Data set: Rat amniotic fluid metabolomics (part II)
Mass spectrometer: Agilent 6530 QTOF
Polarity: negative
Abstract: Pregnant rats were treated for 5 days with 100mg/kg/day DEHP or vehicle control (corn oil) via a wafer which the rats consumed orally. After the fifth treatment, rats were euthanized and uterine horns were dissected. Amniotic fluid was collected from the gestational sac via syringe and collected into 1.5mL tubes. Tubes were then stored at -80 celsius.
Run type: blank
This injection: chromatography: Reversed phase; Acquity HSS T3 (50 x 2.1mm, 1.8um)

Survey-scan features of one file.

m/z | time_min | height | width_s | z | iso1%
648.274 | 21.57 | 4.7e3 | 4 | 1 | 33
173.926 | 21.57 | 4.6e3 | 6 | - | -
129.936 | 21.57 | 4.1e3 | 13 | - | -
969.574 | 21.57 | 4.0e3 | 3 | 1 | 50
710.245 | 21.57 | 3.4e3 | 4 | 1 | 34
914.576 | 21.57 | 2.9e3 | 3 | 1 | 67
778.231 | 21.57 | 1.9e3 | 4 | 1 | 34
764.458 | 21.57 | 1.8e3 | 4 | 1 | 51
716.262 | 21.57 | 1.6e3 | 5 | 1 | 30
163.897 | 21.58 | 3.6e3 | 70 | - | -
638.247 | 21.58 | 1.8e3 | 4 | - | -
899.612 | 21.58 | 1.7e3 | 3 | - | -
632.233 | 21.58 | 1.6e3 | 4 | - | -
435.310 | 21.60 | 4.0e3 | 4 | 1 | 30
654.302 | 21.60 | 1.6e3 | 4 | - | -
225.065 | 21.60 | 1.5e3 | 11 | - | -
424.247 | 21.60 | 3.4e3 | 3 | - | -
576.286 | 21.60 | 3.0e3 | 3 | 1 | 41
475.293 | 21.60 | 2.8e3 | 5 | 1 | 33
858.586 | 21.60 | 2.4e3 | 3 | 1 | 59
317.212 | 21.60 | 2.0e3 | 4 | - | -
381.261 | 21.60 | 1.5e3 | 14 | - | -
778.522 | 21.61 | 2.2e3 | 7 | 1 | 60
429.267 | 21.61 | 2.2e3 | 3 | - | -
307.204 | 21.61 | 1.4e3 | 3 | - | -
459.273 | 21.62 | 6.8e3 | 4 | 1 | 33
427.262 | 21.62 | 5.7e3 | 4 | 1 | 29
487.322 | 21.62 | 3.1e3 | 5 | 1 | 28
521.243 | 21.62 | 2.8e3 | 4 | - | -
783.578 | 21.62 | 2.5e3 | 3 | - | -
497.310 | 21.62 | 1.6e3 | 5 | - | -
395.173 | 21.63 | 3.1e3 | 4 | 1 | 30
401.193 | 21.63 | 2.4e3 | 5 | - | -
498.264 | 21.64 | 6.7e3 | 3 | - | -
395.176 | 21.64 | 2.8e3 | 4 | 1 | 33
804.539 | 21.64 | 2.6e3 | 3 | 1 | 53
524.300 | 21.64 | 2.5e3 | 4 | - | -
257.212 | 21.64 | 1.4e3 | 35 | - | -
534.253 | 21.65 | 1.5e3 | 17 | - | -
528.285 | 21.65 | 8.3e3 | 5 | 1 | 34
611.379 | 21.65 | 4.3e3 | 4 | 1 | 28
606.303 | 21.65 | 4.0e3 | 4 | 1 | 35
668.274 | 21.65 | 1.6e3 | 5 | 1 | 39
507.358 | 21.65 | 1.4e3 | 5 | - | -
455.333 | 21.66 | 2.1e3 | 5 | - | -
353.127 | 21.66 | 1.7e3 | 3 | - | -
495.304 | 21.66 | 1.6e3 | 4 | - | -
352.100 | 21.66 | 1.6e3 | 4 | - | -
563.172 | 21.67 | 3.3e3 | 5 | 1 | 36
378.265 | 21.67 | 2.7e3 | 11 | - | -
323.223 | 21.68 | 5.0e3 | 9 | 1 | 22
102.946 | 21.69 | 2.1e3 | 10 | - | -
365.141 | 21.69 | 1.9e3 | 11 | 1 | 31
310.932 | 21.69 | 1.7e3 | 8 | - | -
477.319 | 21.70 | 2.7e3 | 8 | - | -
451.297 | 21.70 | 2.4e3 | 3 | - | -
321.239 | 21.70 | 2.4e3 | 4 | - | -
450.263 | 21.70 | 2.3e3 | 3 | - | -
433.316 | 21.70 | 1.5e3 | 3 | - | -
247.170 | 21.70 | 3.0e3 | 6 | - | -
299.223 | 21.70 | 2.5e3 | 4 | - | -
521.245 | 21.71 | 4.4e3 | 4 | 1 | 32
479.337 | 21.71 | 4.3e3 | 9 | - | -
783.576 | 21.72 | 6.3e3 | 3 | 1 | 54
134.893 | 21.72 | 5.4e3 | 86 | - | -
438.293 | 21.72 | 4.4e3 | 3 | - | -
589.233 | 21.72 | 2.1e3 | 3 | - | -
805.557 | 21.72 | 1.4e3 | 2 | - | -
620.285 | 21.72 | 1.4e3 | 4 | - | -
908.602 | 21.73 | 5.5e3 | 3 | 1 | 51
211.170 | 21.73 | 3.5e3 | 4 | 1 | 18
607.345 | 21.73 | 2.0e3 | 3 | - | -
555.298 | 21.73 | 1.6e3 | 6 | - | -
630.303 | 21.74 | 4.3e3 | 7 | 1 | 40
634.246 | 21.74 | 2.5e3 | 6 | 1 | 52
692.270 | 21.74 | 1.5e3 | 3 | - | -
932.601 | 21.75 | 3.1e3 | 3 | 1 | 57
467.298 | 21.75 | 2.4e3 | 3 | - | -
321.233 | 21.75 | 2.1e3 | 7 | - | -
409.293 | 21.75 | 2.0e3 | 4 | - | -
648.261 | 21.75 | 1.9e3 | 6 | 1 | 49
836.543 | 21.75 | 1.7e3 | 4 | 1 | 62
369.246 | 21.75 | 1.5e3 | 7 | - | -
502.292 | 21.75 | 1.5e3 | 5 | - | -
469.306 | 21.75 | 1.4e3 | 5 | - | -
397.124 | 21.75 | 3.1e3 | 3 | - | -
860.545 | 21.75 | 3.0e3 | 3 | 1 | 52
293.211 | 21.75 | 2.1e3 | 2 | - | -
419.154 | 21.75 | 1.8e3 | 4 | 1 | 40
620.278 | 21.75 | 1.5e3 | 5 | - | -
309.166 | 21.75 | 1.5e3 | 4 | - | -
402.150 | 21.75 | 1.4e3 | 3 | - | -
267.158 | 21.76 | 8.1e3 | 4 | 1 | 16
654.303 | 21.76 | 8.1e3 | 4 | 1 | 32
318.069 | 21.76 | 7.9e3 | 4 | - | -
329.125 | 21.76 | 7.0e3 | 4 | 1 | 22
475.284 | 21.76 | 4.4e3 | 4 | - | -
483.293 | 21.76 | 4.3e3 | 3 | - | -
658.248 | 21.76 | 3.9e3 | 4 | 1 | 43
245.175 | 21.76 | 3.2e3 | 4 | - | -
